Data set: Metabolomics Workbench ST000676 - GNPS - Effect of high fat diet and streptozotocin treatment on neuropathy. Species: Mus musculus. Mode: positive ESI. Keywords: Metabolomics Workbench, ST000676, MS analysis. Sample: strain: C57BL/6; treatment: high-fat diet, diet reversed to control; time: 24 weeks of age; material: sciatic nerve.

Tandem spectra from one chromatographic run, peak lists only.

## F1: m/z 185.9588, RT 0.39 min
Ion m/z: 85.042,111.907,111.915,126.019,185.957
Int.: 42,16,121,103,1000

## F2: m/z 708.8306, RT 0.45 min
Ion m/z: 136.939,218.940,234.914,316.919,332.892,414.895,512.872,528.839,610.849,708.823
Int.: 128,88,446,385,506,310,598,94,1000,889

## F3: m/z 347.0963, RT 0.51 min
Ion m/z: 120.965,287.076,302.966,347.098
Int.: 1000,881,41,866

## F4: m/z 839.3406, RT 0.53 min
Ion m/z: 425.135,453.166,839.341
Int.: 580,1000,135

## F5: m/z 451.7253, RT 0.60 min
Ion m/z: 229.001,300.158,433.264,435.160,435.185
Int.: 123,70,85,1000,679

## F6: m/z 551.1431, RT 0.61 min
Ion m/z: 453.167,551.141
Int.: 1000,171

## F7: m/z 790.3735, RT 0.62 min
Ion m/z: 387.180,404.207,415.216,453.162,454.179,605.550
Int.: 149,142,40,48,31,1000

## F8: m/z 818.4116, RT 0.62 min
Ion m/z: 119.084,281.136,387.181,404.205,415.211,432.238,818.411
Int.: 97,52,280,201,1000,593,347

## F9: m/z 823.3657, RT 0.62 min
Ion m/z: 409.161,437.193,823.365
Int.: 229,1000,421

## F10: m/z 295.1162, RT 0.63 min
Ion m/z: 97.028,105.068,133.064,145.050,149.021,151.073,162.100,249.221,277.219,295.114
Int.: 45,100,1000,46,96,47,51,78,358,638

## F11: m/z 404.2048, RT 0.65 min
Ion m/z: 105.070,121.064,147.064,175.015,267.123,275.068,331.130,387.185,404.209
Int.: 239,167,37,67,116,30,275,1000,224

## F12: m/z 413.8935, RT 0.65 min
Ion m/z: 119.085,129.060,133.062,134.060,135.080,263.117,263.129,396.187,396.211,397.208
Int.: 1000,725,725,153,384,644,214,395,263,527

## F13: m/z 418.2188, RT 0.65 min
Ion m/z: 119.085,120.088,121.092,122.095,135.079,136.081,383.282,400.209,401.201,418.220
Int.: 403,435,113,26,47,38,16,17,18,1000

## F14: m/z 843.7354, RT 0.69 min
Ion m/z: 428.252,429.175,429.233,437.184,453.168,455.164,456.179,457.161,658.565,689.629
Int.: 136,114,87,105,1000,182,207,181,183,130

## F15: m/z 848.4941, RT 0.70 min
Ion m/z: 119.085,120.088,281.137,282.140,415.211,416.215,417.218,432.238,433.242,434.245
Int.: 140,55,65,48,701,1000,672,376,539,373

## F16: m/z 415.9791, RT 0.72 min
Ion m/z: 91.055,107.086,119.085,120.089,133.064,135.080,136.083,281.139,282.142,398.202
Int.: 32,36,1000,583,37,155,77,43,52,31

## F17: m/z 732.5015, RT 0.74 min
Ion m/z: 318.300,415.213,437.193,438.196,453.169,454.171
Int.: 1000,33,30,47,392,626

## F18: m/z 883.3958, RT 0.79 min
Ion m/z: 437.192,453.166,455.167,467.183,468.185,469.212
Int.: 261,66,53,78,113,1000

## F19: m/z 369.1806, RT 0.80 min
Ion m/z: 83.048,175.015,227.047,257.054,309.181,313.118,352.286,369.183
Int.: 95,56,42,80,30,1000,33,648

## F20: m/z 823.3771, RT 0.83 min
Ion m/z: 409.170,437.192,453.167,455.171,823.378
Int.: 269,1000,47,50,702

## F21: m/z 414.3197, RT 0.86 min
Ion m/z: 107.084,119.085,129.054,133.064,135.079,207.101,247.134,263.127,397.201,414.320
Int.: 58,911,47,82,204,51,44,359,1000,334

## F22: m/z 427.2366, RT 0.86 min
Ion m/z: 59.062,119.085,133.061,409.305,410.326,427.232
Int.: 212,15,9,7,35,1000

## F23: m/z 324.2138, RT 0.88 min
Ion m/z: 149.023,205.082,279.098,279.159,279.195,289.155,307.174,307.199,307.249,324.218
Int.: 497,255,118,399,64,55,62,50,101,1000

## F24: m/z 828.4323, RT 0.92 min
Ion m/z: 119.085,263.127,372.310,397.199,414.226,415.211,432.242,437.189,438.189,828.438
Int.: 133,125,51,997,1000,413,221,56,39,609

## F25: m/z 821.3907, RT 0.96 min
Ion m/z: 407.182,423.154,437.193,453.165,479.239,821.388
Int.: 896,55,1000,135,142,692

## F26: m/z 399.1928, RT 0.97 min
Ion m/z: 83.049,119.085,175.059,227.046,235.148,279.123,287.068,317.115,343.131,399.194
Int.: 41,187,27,86,52,45,167,84,886,1000

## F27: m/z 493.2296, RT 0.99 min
Ion m/z: 59.063,88.110,97.077,331.126,335.129,377.093,395.097,433.157,451.166,493.231
Int.: 111,35,62,37,64,38,43,38,105,1000

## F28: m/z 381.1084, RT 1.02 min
Ion m/z: 102.128,103.130,149.030,172.939,239.130,260.952,321.134,363.325,364.246,381.111
Int.: 147,50,22,21,25,41,37,22,24,1000

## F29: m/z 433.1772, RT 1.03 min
Ion m/z: 119.085,120.088,135.080,136.082,281.134,282.141,415.214,416.213,433.171
Int.: 327,197,131,68,53,73,58,1000,61

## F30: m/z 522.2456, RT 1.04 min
Ion m/z: 105.071,119.049,265.106,385.157,385.177,393.080,399.134,449.152,505.221,522.250
Int.: 150,70,91,68,61,75,30,172,1000,770

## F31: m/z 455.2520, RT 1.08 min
Ion m/z: 59.062,263.135,283.280,395.153,395.176,455.252
Int.: 303,18,27,26,11,1000

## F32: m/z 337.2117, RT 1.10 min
Ion m/z: 59.062,119.086,129.066,133.062,159.113,187.111,216.945,279.084,337.213
Int.: 468,35,16,144,65,65,25,37,1000

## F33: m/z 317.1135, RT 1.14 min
Ion m/z: 235.238,246.229,254.256,256.966,264.238,281.251,282.250,299.256,300.261,317.114
Int.: 23,56,33,97,85,64,411,58,271,1000

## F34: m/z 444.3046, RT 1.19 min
Ion m/z: 199.073,277.220,299.163,315.180,385.240,399.205,399.248,427.216,427.303,427.381
Int.: 241,167,138,487,253,300,1000,146,810,138

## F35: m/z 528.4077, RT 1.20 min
Ion m/z: 273.245,339.289,371.221,385.265,387.282,493.290,511.269,511.323,511.394,528.414
Int.: 59,231,76,99,383,56,69,57,256,1000

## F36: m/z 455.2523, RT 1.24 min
Ion m/z: 59.062,119.084,133.065,177.143,279.114,397.214,414.276,455.253
Int.: 380,86,16,15,18,12,27,1000

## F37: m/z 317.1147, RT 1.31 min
Ion m/z: 98.974,254.264,256.257,256.965,264.236,264.243,282.250,300.159,300.261,317.113
Int.: 20,18,39,111,15,26,65,25,56,1000

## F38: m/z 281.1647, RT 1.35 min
Ion m/z: 121.026,122.030,149.023,150.026,151.027,205.085,206.090,207.089,281.164
Int.: 40,32,550,838,1000,34,84,211,306

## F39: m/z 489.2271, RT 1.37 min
Ion m/z: 59.062,105.070,119.084,133.063,249.110,250.118,416.212,431.180,472.273,489.224
Int.: 187,21,41,34,51,51,78,44,100,1000

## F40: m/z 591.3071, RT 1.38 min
Ion m/z: 59.062,133.085,247.199,292.240,447.261,448.266,574.225,574.400,574.434,591.309
Int.: 46,19,22,35,40,32,47,214,26,1000

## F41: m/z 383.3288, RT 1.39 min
Ion m/z: 59.063,119.084,133.064,157.098,231.098,249.112,301.142,323.180,365.336,383.328
Int.: 19,20,36,17,25,24,412,16,18,1000

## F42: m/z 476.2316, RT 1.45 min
Ion m/z: 375.114,431.173,459.274,476.231
Int.: 48,1000,106,793

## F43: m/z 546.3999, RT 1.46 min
Ion m/z: 133.085,177.112,184.071,247.207,291.234,403.237,485.202,528.350,529.273,529.368
Int.: 121,78,271,92,208,253,127,83,132,1000

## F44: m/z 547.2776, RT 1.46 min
Ion m/z: 59.062,119.085,133.087,184.073,292.235,383.137,383.151,529.371,530.376,547.274
Int.: 68,59,17,46,18,29,16,22,156,1000

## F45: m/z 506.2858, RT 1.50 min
Ion m/z: 105.068,119.049,249.110,365.268,369.171,383.150,489.221,506.283
Int.: 182,36,98,896,137,56,1000,773

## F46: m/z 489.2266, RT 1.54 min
Ion m/z: 59.061,105.068,119.086,249.109,369.161,415.217,416.216,471.318,472.284,489.227
Int.: 40,197,54,70,89,48,101,45,124,1000

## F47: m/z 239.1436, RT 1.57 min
Ion m/z: 59.058,95.095,105.035,127.055,133.085,154.082,163.076,169.099,180.979,197.103
Int.: 89,82,310,190,97,157,1000,219,142,148

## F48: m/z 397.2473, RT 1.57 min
Ion m/z: 59.062,119.081,119.091,133.066,135.082,207.097,263.138,361.316,379.312,397.246
Int.: 626,61,48,88,47,43,65,43,58,1000

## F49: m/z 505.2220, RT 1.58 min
Ion m/z: 59.062,333.291,363.283,364.227,364.294,389.125,423.329,445.187,487.316,505.229
Int.: 176,98,177,86,792,89,213,299,60,1000

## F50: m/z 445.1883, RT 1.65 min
Ion m/z: 59.061,85.029,223.052,271.208,279.113,297.121,333.064,335.175,389.129,445.188
Int.: 39,54,105,48,63,28,67,47,248,1000

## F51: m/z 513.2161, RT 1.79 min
Ion m/z: 250.982,327.200,328.202,457.150,496.393,513.210
Int.: 107,45,38,1000,63,634

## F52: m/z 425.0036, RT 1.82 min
Ion m/z: 89.060,133.087,134.088,151.094,177.113,195.119,239.149,240.150,407.337,408.338
Int.: 146,267,64,54,72,49,1000,422,403,641

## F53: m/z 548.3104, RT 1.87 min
Ion m/z: 119.084,162.953,184.070,263.120,397.202,488.236,489.236,531.272,546.574,548.307
Int.: 49,18,49,10,16,12,159,143,15,1000

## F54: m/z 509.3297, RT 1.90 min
Ion m/z: 367.284,368.288
Int.: 141,1000

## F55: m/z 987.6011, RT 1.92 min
Ion m/z: 339.289,367.283,462.296,480.307,508.302,987.606
Int.: 38,139,42,328,195,1000

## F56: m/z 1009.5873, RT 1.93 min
Ion m/z: 441.239,459.250,480.306,487.243,502.291,530.289,544.340,1009.592
Int.: 9,23,22,13,282,297,11,1000

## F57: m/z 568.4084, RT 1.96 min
Ion m/z: 184.073,492.346,510.355,568.409
Int.: 133,53,1000,188

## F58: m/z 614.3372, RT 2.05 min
Ion m/z: 89.058,133.084,177.111,415.253,451.220,473.262,532.336,554.318,597.456,614.340
Int.: 118,294,147,992,251,370,1000,151,539,983

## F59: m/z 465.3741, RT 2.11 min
Ion m/z: 173.021,283.173,292.297,293.302,310.310,311.312,391.278,447.304
Int.: 32,37,141,1000,75,582,119,667

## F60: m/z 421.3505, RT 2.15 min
Ion m/z: 133.082,177.113,185.129,239.148,326.050,363.336,378.343,386.282,386.354,421.346
Int.: 234,242,71,1000,71,100,76,77,155,909

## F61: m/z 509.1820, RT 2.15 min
Ion m/z: 104.107,223.051,368.287,379.100,397.059,436.167,448.226,453.123,492.222,509.183
Int.: 55,50,113,43,59,50,72,158,104,1000

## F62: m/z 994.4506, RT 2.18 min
Ion m/z: 377.090,433.153,446.301,464.312,489.217,506.243,580.372,865.305,921.367,994.456
Int.: 97,172,44,1000,671,286,142,56,67,472

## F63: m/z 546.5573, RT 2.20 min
Ion m/z: 59.061,146.982,341.303,443.245,485.734,486.281,487.276,529.241,529.264,529.374
Int.: 57,171,250,172,45,76,1000,103,72,32

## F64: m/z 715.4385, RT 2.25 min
Ion m/z: 310.312,437.196,441.199,446.309,459.217,464.313,465.314,595.215,655.418,715.443
Int.: 61,160,52,67,323,551,229,48,1000,941

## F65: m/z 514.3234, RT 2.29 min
Ion m/z: 59.060,72.082,425.239,453.184,454.191,455.311,457.153,458.159,497.393,514.326
Int.: 11,79,130,20,121,44,29,85,26,1000

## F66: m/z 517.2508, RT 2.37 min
Ion m/z: 164.955,279.114,297.121,349.060,405.124,457.182,457.301,458.278,459.196,461.185
Int.: 134,68,43,50,328,72,41,80,78,1000

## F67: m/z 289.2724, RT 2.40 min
Ion m/z: 89.061,107.065,170.121,190.160,244.194,254.186,272.135,272.154,272.230,289.269
Int.: 925,406,256,270,306,313,485,647,970,1000

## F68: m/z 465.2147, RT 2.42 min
Ion m/z: 220.123,223.147,235.147,237.162,292.298,293.303,301.142,311.314,331.145,447.305
Int.: 298,232,1000,203,149,591,104,372,957,451

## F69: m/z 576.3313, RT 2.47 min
Ion m/z: 119.085,133.064,235.150,263.126,280.164,397.203,411.179,531.276,576.329
Int.: 170,47,19,74,34,87,54,607,1000

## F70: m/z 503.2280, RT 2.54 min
Ion m/z: 147.019,175.016,321.028,323.225,377.089,433.151,443.190,447.158,468.376,503.228
Int.: 75,58,428,101,1000,255,53,57,55,514

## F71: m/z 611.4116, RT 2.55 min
Ion m/z: 59.062,355.079,356.075,524.368,526.280,526.326,551.289,553.248,567.251,611.411
Int.: 20,16,40,265,22,27,14,27,9,1000

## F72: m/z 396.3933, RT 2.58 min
Ion m/z: 70.066,84.080,295.194,295.210,308.296,310.310,336.175,339.338,353.353,396.393
Int.: 106,11,24,13,88,83,21,52,230,1000

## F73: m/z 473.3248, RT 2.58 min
Ion m/z: 59.061,85.027,144.100,293.238,295.196,315.234,353.257,471.816,473.322
Int.: 44,14,7,11,7,6,5,13,1000

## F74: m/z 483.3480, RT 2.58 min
Ion m/z: 311.315,341.306,342.307,422.272,465.318
Int.: 74,105,1000,99,453

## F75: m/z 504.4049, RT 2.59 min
Ion m/z: 195.002,341.306,443.255,461.262,504.403
Int.: 32,137,165,1000,957

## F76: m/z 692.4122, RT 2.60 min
Ion m/z: 119.083,295.119,541.325,545.262,563.265,577.519,610.338,619.320,675.386,692.415
Int.: 72,50,55,53,128,339,56,45,1000,822

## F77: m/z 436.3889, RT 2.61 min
Ion m/z: 113.072,124.998,149.024,155.117,172.143,184.072,195.122,377.126,391.341,436.390
Int.: 16,22,19,127,51,29,42,22,19,1000

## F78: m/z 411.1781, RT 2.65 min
Ion m/z: 133.063,195.114,197.132,277.104,309.209,310.219,393.343,394.343,394.354,411.184
Int.: 331,105,189,117,197,330,167,155,111,1000

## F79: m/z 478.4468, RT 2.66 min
Ion m/z: 88.078,88.113,167.994,301.273,306.315,324.322,371.102,443.343,460.326,461.274
Int.: 100,1000,81,62,436,320,154,113,436,57

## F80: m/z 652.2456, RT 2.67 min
Ion m/z: 184.075,185.076,570.234,635.288,635.370,644.316,652.238
Int.: 47,65,55,1000,39,59,39

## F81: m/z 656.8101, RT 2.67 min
Ion m/z: 527.186,581.242,582.248,583.248,637.304,638.315,639.312,640.313,654.335,656.808
Int.: 80,199,93,397,588,44,1000,130,88,223

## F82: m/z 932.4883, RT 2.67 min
Ion m/z: 581.237,637.305,654.332,932.482
Int.: 96,1000,566,146

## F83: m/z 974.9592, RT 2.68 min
Ion m/z: 581.242,637.305,638.308,639.310,654.327,659.287,660.287,966.452,974.959
Int.: 123,1000,143,52,274,688,54,54,970

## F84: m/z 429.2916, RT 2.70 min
Ion m/z: 85.029,86.033,295.198,309.210,369.235,369.269,370.304,370.325,383.331,412.308
Int.: 278,68,60,1000,247,95,190,39,125,42

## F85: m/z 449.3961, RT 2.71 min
Ion m/z: 59.061,267.159,386.336,389.254,391.219,393.070,393.085,431.359,431.402,432.330
Int.: 1000,63,210,51,316,51,68,266,53,213

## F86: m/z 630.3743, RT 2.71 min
Ion m/z: 100.112,119.084,133.064,263.127,307.115,397.200,411.178,531.275,595.144,630.378
Int.: 61,86,28,33,18,45,22,441,14,1000

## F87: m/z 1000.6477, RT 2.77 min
Ion m/z: 151.096,347.313,364.341,364.373,637.307,938.625,940.354,940.390,940.458,1000.634
Int.: 251,366,1000,42,41,40,80,50,30,930

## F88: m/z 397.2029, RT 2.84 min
Ion m/z: 119.022,119.084,133.064,199.104,207.099,263.123,309.289,315.238,379.197,397.200
Int.: 53,346,110,52,86,185,37,25,27,1000

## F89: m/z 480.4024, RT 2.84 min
Ion m/z: 85.030,88.120,133.083,167.989,184.081,207.026,321.210,339.286,462.302,480.402
Int.: 19,10,15,16,7,8,8,118,18,1000

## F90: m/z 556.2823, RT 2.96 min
Ion m/z: 159.079,175.013,231.081,357.069,373.101,483.193,539.251,556.276
Int.: 122,42,31,43,47,76,1000,159

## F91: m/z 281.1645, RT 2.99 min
Ion m/z: 121.027,122.031,123.033,149.022,150.026,151.028,205.087,206.091,207.089,281.165
Int.: 51,43,49,541,829,1000,57,44,191,227

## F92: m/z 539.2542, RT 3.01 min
Ion m/z: 159.079,175.012,184.074,231.080,261.109,483.194,521.376,521.396,522.318,539.257
Int.: 175,57,136,37,59,73,28,46,35,1000

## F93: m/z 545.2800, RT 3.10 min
Ion m/z: 183.040,229.002,379.107,435.168,545.280
Int.: 96,244,73,1000,518

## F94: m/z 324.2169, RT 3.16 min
Ion m/z: 149.022,205.083,279.094,279.158,307.242,324.219
Int.: 437,181,14,394,24,1000

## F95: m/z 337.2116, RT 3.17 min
Ion m/z: 59.062,279.090,337.212
Int.: 1000,86,697

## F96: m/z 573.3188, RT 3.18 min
Ion m/z: 119.088,133.057,133.097,133.105,161.131,263.134,305.165,472.143,556.311,573.317
Int.: 102,63,33,34,328,83,38,32,104,1000

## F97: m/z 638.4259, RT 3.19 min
Ion m/z: 59.062,363.173,526.177,582.226,582.249,582.291,593.340,621.307,636.375,638.426
Int.: 162,8,19,16,18,14,10,9,9,1000

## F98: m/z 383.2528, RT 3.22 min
Ion m/z: 301.142,323.225,383.254
Int.: 79,939,1000

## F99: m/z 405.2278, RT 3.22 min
Ion m/z: 323.226,345.215,364.233,364.252,388.264,405.227
Int.: 1000,131,48,79,36,857

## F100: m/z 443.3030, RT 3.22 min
Ion m/z: 309.209,323.226,341.236,383.246,383.281
Int.: 559,1000,44,298,61

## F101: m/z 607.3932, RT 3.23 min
Ion m/z: 301.142,323.228,329.243,341.223,487.210,571.227,589.391
Int.: 739,1000,515,36,46,85,31

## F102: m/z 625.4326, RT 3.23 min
Ion m/z: 165.094,280.830,319.101,319.118,432.387,565.200,565.238,565.263,623.456,625.433
Int.: 27,10,11,11,95,14,14,9,25,1000

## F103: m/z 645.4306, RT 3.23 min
Ion m/z: 301.069,301.141,367.281,645.436
Int.: 56,1000,126,384

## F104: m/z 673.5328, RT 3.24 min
Ion m/z: 329.243,367.279,389.265,673.536
Int.: 1000,202,55,711

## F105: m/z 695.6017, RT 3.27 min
Ion m/z: 350.304,351.307,580.542,695.600
Int.: 108,1000,30,566

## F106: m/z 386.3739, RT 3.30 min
Ion m/z: 59.063,228.193,244.194,325.331,327.217,368.317,369.123,369.184,369.381,386.371
Int.: 458,35,35,58,43,36,44,38,51,1000

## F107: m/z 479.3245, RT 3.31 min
Ion m/z: 59.062,88.112,89.115,309.207,419.221,420.327,441.201,443.279,447.346,479.325
Int.: 198,115,27,31,19,11,10,22,14,1000

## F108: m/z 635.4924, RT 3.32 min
Ion m/z: 184.072,329.243,553.252,635.491
Int.: 51,280,10,1000

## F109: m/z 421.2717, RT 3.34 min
Ion m/z: 59.061,112.999,169.023,338.199,338.966,339.190,361.165,363.213,386.345,404.351
Int.: 59,290,1000,115,79,115,74,119,189,235

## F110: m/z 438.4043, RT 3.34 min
Ion m/z: 112.999,155.116,169.025,421.269,438.404
Int.: 114,70,658,1000,348

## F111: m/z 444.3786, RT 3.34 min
Ion m/z: 59.062,311.295,323.238,324.225,342.234,384.247,384.279,386.235,427.379,444.381
Int.: 294,10,25,99,16,40,11,15,25,1000

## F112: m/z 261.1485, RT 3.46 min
Ion m/z: 98.974,99.980,139.999,141.004,141.037,159.031,160.006,160.031,226.173,244.187
Int.: 1000,493,261,712,161,422,301,301,204,372

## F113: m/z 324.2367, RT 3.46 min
Ion m/z: 149.023,205.084,279.088,279.159,282.194,307.209
Int.: 1000,330,94,936,41,37

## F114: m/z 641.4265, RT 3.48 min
Ion m/z: 111.093,219.172,251.125,301.136,363.258,579.809,581.237,581.315,624.391,641.430
Int.: 58,809,42,37,65,38,108,76,66,1000

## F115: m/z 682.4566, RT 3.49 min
Ion m/z: 119.084,133.063,237.158,411.171,429.191,531.287,608.253,637.312,637.340,665.351
Int.: 301,147,253,409,110,338,118,340,927,1000

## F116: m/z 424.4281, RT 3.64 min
Ion m/z: 70.065,89.058,239.150,323.223,336.323,338.342,367.369,381.385,407.338,424.423
Int.: 81,17,55,92,69,72,45,220,50,1000

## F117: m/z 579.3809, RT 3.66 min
Ion m/z: 184.072,301.140
Int.: 35,1000

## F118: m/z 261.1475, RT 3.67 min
Ion m/z: 98.977,99.982,139.999,141.000,158.999,159.036,159.992,160.039,201.064,219.086
Int.: 1000,410,485,423,472,427,135,180,253,158
